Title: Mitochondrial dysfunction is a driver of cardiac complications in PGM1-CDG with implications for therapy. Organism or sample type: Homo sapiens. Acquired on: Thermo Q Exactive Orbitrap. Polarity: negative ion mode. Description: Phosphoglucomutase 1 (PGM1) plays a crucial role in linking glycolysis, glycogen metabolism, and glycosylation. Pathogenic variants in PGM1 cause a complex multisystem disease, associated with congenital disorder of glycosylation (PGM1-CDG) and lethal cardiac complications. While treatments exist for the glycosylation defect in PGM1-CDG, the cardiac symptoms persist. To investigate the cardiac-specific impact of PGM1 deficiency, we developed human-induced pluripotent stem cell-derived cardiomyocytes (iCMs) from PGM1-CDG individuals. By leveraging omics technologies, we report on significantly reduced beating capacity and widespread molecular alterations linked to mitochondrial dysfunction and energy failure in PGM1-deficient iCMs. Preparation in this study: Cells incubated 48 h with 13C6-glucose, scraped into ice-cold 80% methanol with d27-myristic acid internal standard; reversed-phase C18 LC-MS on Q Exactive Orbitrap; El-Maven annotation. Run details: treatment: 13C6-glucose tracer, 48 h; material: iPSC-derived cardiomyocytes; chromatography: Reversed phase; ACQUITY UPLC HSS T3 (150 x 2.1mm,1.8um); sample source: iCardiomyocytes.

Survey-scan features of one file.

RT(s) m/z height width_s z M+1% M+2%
46 87.045 1.2e7 2 - - -
46 116.928 6.8e6 2 - - -
46 115.921 2.7e6 2 - - -
46 86.025 1.3e6 5 - - -
46 98.025 1.3e6 8 - - -
46 158.008 9.3e5 5 - - -
46 322.187 5.6e5 2 - - -
47 132.924 4.9e6 2 - - -
47 73.030 3.7e6 5 - - -
47 157.016 1.2e6 4 - - -
48 100.934 7.7e6 3 - - -
48 232.869 4.2e6 4 - - -
48 99.926 4.1e6 3 - - -
48 131.944 2.1e6 2 - - -
48 101.061 2.1e6 8 - - -
48 113.926 2.1e6 3 - - -
48 307.903 1.8e6 2 - - -
48 118.927 1.5e6 5 - - -
48 234.865 1.4e6 4 - - -
48 200.859 1.2e6 2 - - -
48 230.869 9.1e5 2 - - -
48 87.045 1.2e7 3 1 4 -
48 216.854 1.9e6 5 - - -
48 217.854 4.7e5 3 - - -
49 158.939 1.1e7 3 1 2 3
49 174.934 1.3e6 9 - - -
49 72.009 8.6e5 29 - - -
49 141.017 1.0e7 7 - - -
49 159.939 1.3e6 10 1 8 -
50 87.045 1.0e7 5 - - -
52 158.939 9.6e6 6 - - -
52 115.921 8.1e6 7 - - -
52 140.012 5.5e5 9 - - -
53 114.056 6.5e6 31 - - -
54 156.013 5.6e6 15 - - -
55 235.977 1.6e6 2 - - -
55 335.974 1.5e6 4 - - -
55 155.002 1.3e6 9 - - -
55 202.026 3.4e6 4 1 18 8
55 187.010 3.3e6 4 1 5 12
55 377.985 1.9e6 4 - - -
55 376.987 1.8e6 4 - - -
55 236.992 7.2e5 4 - - -
55 378.982 5.4e5 4 - - -
55 363.969 5.4e5 3 - - -
55 258.940 4.7e5 4 1 25 -
56 343.036 9.1e5 4 1 23 30
57 317.976 8.8e6 3 1 8 -
57 283.028 7.1e6 4 1 10 14
57 467.968 9.4e5 2 - - -
57 269.013 8.7e5 2 - - -
57 385.964 7.1e5 2 - - -
57 235.979 6.7e5 3 - - -
57 351.015 5.6e5 2 - - -
57 314.978 4.6e5 3 - - -
58 156.991 1.0e7 2 - - -
58 481.983 5.2e6 3 1 9 -
58 399.979 4.4e6 2 1 9 -
58 365.031 3.6e6 26 - - -
58 398.982 1.7e6 2 - - -
58 480.985 1.4e6 3 - - -
58 563.986 9.5e5 2 1 14 -
58 400.977 6.1e5 2 - - -
58 333.950 5.4e5 5 - - -
58 433.019 4.9e5 2 - - -
58 645.989 4.7e5 4 - - -
58 127.001 8.5e6 25 1 4 -
58 497.957 2.0e6 5 1 10 -
58 579.960 6.5e5 5 - - -
59 291.007 3.2e6 28 1 7 -
59 373.010 2.1e6 12 - - -
59 209.004 2.0e6 29 1 5 -
59 127.997 1.4e6 13 - - -
59 169.048 7.5e5 29 - - -
60 143.021 1.9e6 30 - - -
60 552.991 8.3e5 11 1 22 -
60 537.017 6.5e5 11 - - -
60 225.024 5.7e5 13 - - -
60 305.013 4.9e5 8 - - -
61 306.026 4.5e6 12 1 16 -
61 306.981 1.3e6 29 - - -
61 455.013 1.1e6 12 - - -
61 977.015 7.6e5 8 - - -
61 568.965 5.8e5 10 - - -
62 447.035 3.5e6 23 1 17 13
62 224.023 2.9e6 28 - - -
62 463.008 2.8e6 20 1 21 21
62 381.004 1.7e6 22 1 13 -
62 529.038 9.6e5 23 1 24 16
62 545.012 9.4e5 21 1 26 18
62 478.983 8.1e5 23 1 19 -
62 627.015 6.3e5 20 1 35 23
62 367.029 5.6e5 25 - - -
62 709.017 5.2e5 13 1 29 -
62 879.040 5.2e5 8 1 32 -
62 650.968 5.0e5 11 - - -
62 611.041 4.7e5 21 1 29 -
63 633.036 4.0e6 9 1 17 5
63 470.988 1.1e6 13 - - -
63 992.989 8.4e5 6 1 39 20
63 389.029 6.0e5 10 - - -
63 778.932 5.2e5 6 - - -
63 696.931 5.0e5 9 - - -
63 469.029 1.6e7 10 1 13 3
63 567.007 1.2e7 9 1 15 6
63 582.981 7.9e6 8 1 15 13
63 551.033 7.4e6 10 1 15 4
63 649.009 7.4e6 9 1 18 7
63 238.994 6.6e6 28 1 7 7
63 731.011 4.9e6 8 1 21 8
63 746.985 3.9e6 7 1 21 13
63 813.013 3.1e6 8 1 25 9
63 828.987 3.1e6 7 1 26 15
63 715.038 2.4e6 9 1 25 8
63 680.957 2.3e6 8 - - -
63 910.988 1.8e6 7 1 27 16
63 895.014 1.6e6 7 1 29 12
63 844.960 1.5e6 7 1 25 19
63 388.984 1.4e6 28 1 11 -
63 926.961 1.3e6 7 - - -
63 797.039 1.3e6 7 1 24 -
63 434.948 1.1e6 9 1 12 24
63 634.994 6.0e5 10 - - -
63 1008.962 5.4e5 6 1 34 34
63 716.996 5.2e5 9 - - -
63 560.987 4.9e5 20 - - -
64 418.973 8.0e6 9 1 10 15
64 500.977 8.0e6 9 1 13 12
64 664.983 5.8e6 8 1 17 14
64 336.970 4.7e6 12 1 9 16
64 598.955 2.3e6 8 1 16 20
64 516.951 1.6e6 9 1 14 22
64 762.959 1.6e6 7 1 18 23
64 486.962 6.1e5 12 - - -
64 254.968 5.6e5 28 - - -
64 942.935 4.9e5 6 - - -
64 860.934 4.8e5 7 - - -
64 821.000 4.5e5 6 1 41 -
65 388.029 3.2e6 10 - - -
65 227.101 5.5e5 13 - - -
65 517.091 5.4e5 10 - - -
65 404.958 5.3e5 27 - - -
65 682.954 4.9e5 7 - - -
65 599.094 4.8e5 9 - - -
65 681.096 4.5e5 10 - - -
66 337.110 1.1e6 11 - - -
66 353.083 4.7e5 10 - - -
66 173.104 5.2e6 29 1 7 -
66 255.107 2.7e6 13 1 11 -
66 131.083 1.2e6 16 - - -
66 145.098 7.7e5 30 - - -
66 435.087 5.5e5 11 - - -
68 236.065 7.2e5 8 - - -
69 299.006 7.7e5 21 - - -
70 212.075 1.1e7 2 - - -
70 217.003 2.1e6 21 1 7 -
71 142.975 8.0e5 31 - - -
71 415.953 1.2e6 21 - - -
72 299.002 1.0e6 25 1 12 24
72 333.950 5.8e5 21 - - -
73 187.010 5.2e5 15 - - -
73 212.075 1.1e7 5 - - -
73 414.955 4.5e5 21 - - -
80 212.075 1.1e7 6 - - -
80 398.982 8.8e5 21 - - -
80 480.986 6.8e5 21 - - -
82 399.979 1.9e6 21 - - -
84 496.959 5.5e5 21 - - -
84 317.976 3.4e6 20 - - -
84 232.975 1.3e6 20 1 7 -
84 158.939 9.0e5 19 - - -
85 212.075 1.1e7 4 - - -
85 316.978 1.4e6 21 - - -
85 318.973 5.5e5 20 - - -
87 131.046 1.0e7 2 - - -
87 145.062 9.3e6 2 - - -
87 321.079 1.1e6 3 - - -
87 220.119 9.0e5 3 - - -
87 320.033 6.8e5 3 - - -
87 377.055 5.5e5 3 - - -
87 336.007 4.7e5 3 - - -
88 74.025 2.2e6 2 - - -
88 231.082 1.6e6 3 - - -
88 295.052 1.3e6 3 - - -
88 238.031 1.1e6 3 - - -
88 327.100 6.2e5 3 - - -
88 240.037 4.5e5 3 - - -
88 213.049 7.3e6 3 1 6 -
88 156.028 7.1e6 3 1 5 -
88 260.108 5.5e6 2 1 5 -
88 256.095 3.7e6 2 1 9 -
88 225.061 3.4e6 3 1 8 -
88 244.094 2.7e6 3 - - -
88 158.035 2.6e6 3 1 7 -
88 184.073 1.9e6 4 - - -
88 186.038 1.8e6 3 - - -
88 161.046 1.8e6 3 - - -
88 243.042 1.5e6 4 1 22 13
88 309.067 1.0e6 5 - - -
88 189.048 8.5e5 3 - - -
88 229.023 7.0e5 4 - - -
88 172.002 6.6e5 3 - - -
88 310.063 6.0e5 3 - - -
88 187.042 5.2e5 4 - - -
88 242.087 4.8e5 3 - - -
89 254.088 1.1e7 3 1 10 -
89 311.109 8.1e6 3 1 12 -
89 127.051 3.4e6 2 - - -
89 228.060 2.6e6 3 - - -
89 262.115 1.9e6 3 - - -
89 171.039 1.2e6 3 - - -
89 230.067 8.4e5 3 - - -
89 201.049 7.7e5 2 - - -
89 259.074 7.4e5 3 - - -
89 173.045 7.2e5 3 - - -
89 260.998 7.1e5 4 - - -
89 324.078 5.9e5 3 - - -
89 203.056 5.3e5 2 - - -
89 259.105 4.9e5 3 - - -
89 91.051 9.0e6 2 - - -
89 130.051 8.3e6 2 - - -
89 104.035 7.5e6 3 - - -
89 113.036 6.3e6 3 1 4 -
89 284.098 5.3e6 3 - - -
89 74.025 4.5e6 3 1 4 -
89 107.045 4.3e6 3 - - -
89 285.081 3.6e6 3 1 8 -
89 114.020 3.4e6 4 - - -
89 242.076 2.8e6 3 1 8 -
89 105.039 2.5e6 3 - - -
89 287.108 2.3e6 3 1 10 14
89 76.032 2.2e6 3 - - -
89 285.102 2.2e6 3 - - -
89 258.070 2.1e6 3 - - -
89 106.042 1.7e6 3 - - -
89 316.116 1.3e6 5 1 14 -
89 244.082 9.2e5 3 - - -
89 453.133 8.9e5 2 - - -
89 381.100 8.1e5 3 1 36 -
89 111.020 8.0e5 5 - - -
89 188.064 7.9e5 4 - - -
89 261.080 7.4e5 3 - - -
89 301.055 6.6e5 3 - - -
89 95.025 6.6e5 5 - - -
89 263.099 4.5e5 3 - - -
89 388.148 4.5e5 3 - - -
89 334.125 4.4e5 4 - - -
90 325.124 1.5e7 3 1 14 2
90 299.097 1.0e7 3 1 10 2
90 227.065 7.2e6 6 1 7 4
90 118.051 6.4e6 2 - - -
90 290.118 4.2e6 5 1 32 20
90 271.113 4.1e6 4 1 6 -
90 272.086 3.4e6 4 1 30 20
90 214.049 3.1e6 4 1 6 4
90 277.115 2.3e6 2 1 10 -
90 315.071 2.0e6 3 1 12 -
90 217.058 1.5e6 4 - - -
90 467.149 1.5e6 3 - - -
90 319.126 1.3e6 5 1 9 -
90 275.096 1.3e6 3 - - -
90 243.039 1.0e6 6 - - -
90 405.174 9.6e5 3 - - -
90 483.122 7.3e5 3 - - -
90 288.060 6.2e5 5 1 27 -
90 268.103 5.1e5 4 - - -
90 125.036 4.9e5 5 - - -
91 313.112 1.4e7 3 1 12 4
91 146.065 1.2e7 3 1 11 13
91 127.051 9.5e6 3 1 5 3
91 128.035 5.5e6 4 1 5 -
91 291.130 3.6e6 2 1 14 47
91 154.062 3.2e6 10 1 7 -
91 173.053 2.9e6 6 - - -
91 329.086 2.7e6 3 1 11 -
91 259.101 2.5e6 3 - - -
91 481.164 1.9e6 2 1 20 -
91 88.040 1.9e6 4 1 9 -
91 149.075 1.6e6 3 - - -
91 146.059 1.5e6 3 - - -
91 402.164 9.4e5 3 - - -
91 90.047 8.6e5 4 - - -
91 150.079 8.3e5 3 - - -
91 497.138 6.9e5 3 - - -
91 395.116 6.6e5 4 - - -
91 298.101 2.3e6 3 1 9 43
91 330.141 2.1e6 4 - - -
91 310.114 2.0e6 5 1 13 -
91 327.140 1.0e6 3 - - -
91 274.124 1.0e6 4 1 13 24
91 124.007 9.6e5 4 - - -
91 276.130 8.3e5 4 - - -
91 276.063 6.0e5 2 - - -
91 244.090 5.1e5 3 - - -
91 275.075 4.9e5 3 - - -
92 316.134 7.6e6 3 1 6 -
92 277.133 6.7e6 4 - - -
92 286.101 4.1e6 3 1 9 -
92 298.114 3.8e6 5 1 10 -
92 181.072 2.4e6 3 1 7 -
92 212.054 1.9e6 3 - - -
92 300.129 1.8e6 3 - - -
92 259.091 1.0e6 3 - - -
92 302.075 8.9e5 3 - - -
92 271.091 8.1e5 2 - - -
92 232.090 7.0e5 3 - - -
92 108.013 5.4e5 3 - - -
92 315.130 5.1e5 3 - - -
92 303.130 2.1e6 3 - - -
92 200.054 2.0e6 3 1 6 -
92 92.035 1.9e6 4 - - -
92 167.066 1.3e6 4 - - -
92 123.048 1.1e6 3 - - -
92 187.092 9.6e5 3 - - -
92 149.055 8.5e5 3 - - -
92 294.095 6.6e5 3 - - -
92 306.149 5.4e5 3 - - -
92 371.159 4.8e5 3 - - -
92 327.100 4.7e5 3 - - -
92 74.024 4.4e5 3 - - -
93 164.039 5.0e5 3 - - -
93 413.170 9.6e5 4 - - -
93 499.218 5.4e5 3 - - -
94 141.017 9.5e6 5 - - -
94 277.087 5.4e5 12 - - -
95 249.978 1.2e6 11 - - -
95 130.062 6.8e5 3 - - -
96 300.139 3.7e6 3 1 8 9
96 294.119 3.5e6 2 1 12 7
96 118.070 1.6e6 3 - - -
96 196.059 1.3e6 3 - - -
96 117.066 1.3e6 3 - - -
96 119.073 7.5e5 3 - - -
96 291.015 7.4e5 3 - - -
96 160.936 6.1e5 2 - - -
96 282.107 5.2e5 3 - - -
96 290.018 4.5e5 3 - - -
96 151.061 4.4e5 3 - - -
98 130.051 1.6e7 8 - - -
98 215.033 6.9e5 10 - - -
99 145.065 6.9e5 6 - - -
99 250.984 5.3e5 20 - - -
99 115.921 7.2e6 6 1 2 -
99 254.088 2.5e6 8 1 11 -
99 256.095 8.1e5 8 - - -
99 285.102 7.6e5 6 - - -
99 287.108 7.4e5 9 - - -
99 262.000 4.8e5 14 - - -
100 239.016 3.7e6 5 1 7 9
100 405.174 5.2e5 6 - - -
100 480.102 4.6e5 6 - - -
100 325.124 8.4e6 6 1 14 3
100 221.060 6.5e6 8 1 19 11
100 127.051 5.8e6 5 1 6 -
100 311.109 3.3e6 8 1 11 -
100 214.049 2.7e6 6 1 7 5
100 284.098 1.7e6 8 - - -
100 330.141 1.4e6 6 - - -
100 217.058 1.2e6 7 - - -
100 224.070 1.2e6 8 - - -
101 331.144 1.6e7 6 1 6 2
101 317.129 7.3e6 6 1 4 -
101 316.134 3.0e6 6 1 6 9
101 74.025 3.0e6 6 1 4 -
101 310.114 2.0e6 8 1 14 19
101 291.131 1.5e6 5 1 16 9
101 277.115 1.0e6 6 - - -
101 402.164 5.6e5 6 - - -
101 130.944 8.8e6 3 - - -
101 316.126 5.2e5 6 - - -
102 118.051 1.5e7 9 - - -
102 91.051 1.2e7 8 - - -
102 221.053 1.2e6 16 - - -
102 285.001 5.1e5 6 - - -
102 373.125 4.6e5 6 - - -
103 116.072 9.6e6 2 - - -
103 114.934 1.0e6 13 - - -
103 379.145 6.3e5 7 - - -
103 268.010 4.7e5 23 - - -
103 132.923 4.3e6 3 - - -
103 158.939 2.5e6 21 - - -
103 159.939 7.2e5 13 - - -
103 296.134 5.9e5 6 - - -
103 133.924 4.8e5 7 - - -
104 100.934 7.4e6 6 - - -
104 116.921 4.0e6 6 1 7 13
104 113.926 1.8e6 6 - - -
104 131.944 1.7e6 6 1 7 -
104 117.919 9.9e5 6 - - -
104 101.934 7.6e5 6 - - -
104 302.155 7.5e5 7 - - -
104 128.950 7.1e5 6 - - -
104 130.944 1.5e7 5 1 1 3
104 116.072 1.2e7 11 - - -
104 99.926 2.5e6 7 - - -
104 174.934 6.0e5 13 - - -
105 119.035 4.5e6 57 - - -
105 158.119 2.9e6 13 1 9 -
105 94.030 1.4e6 85 - - -
105 89.024 8.1e5 71 - - -
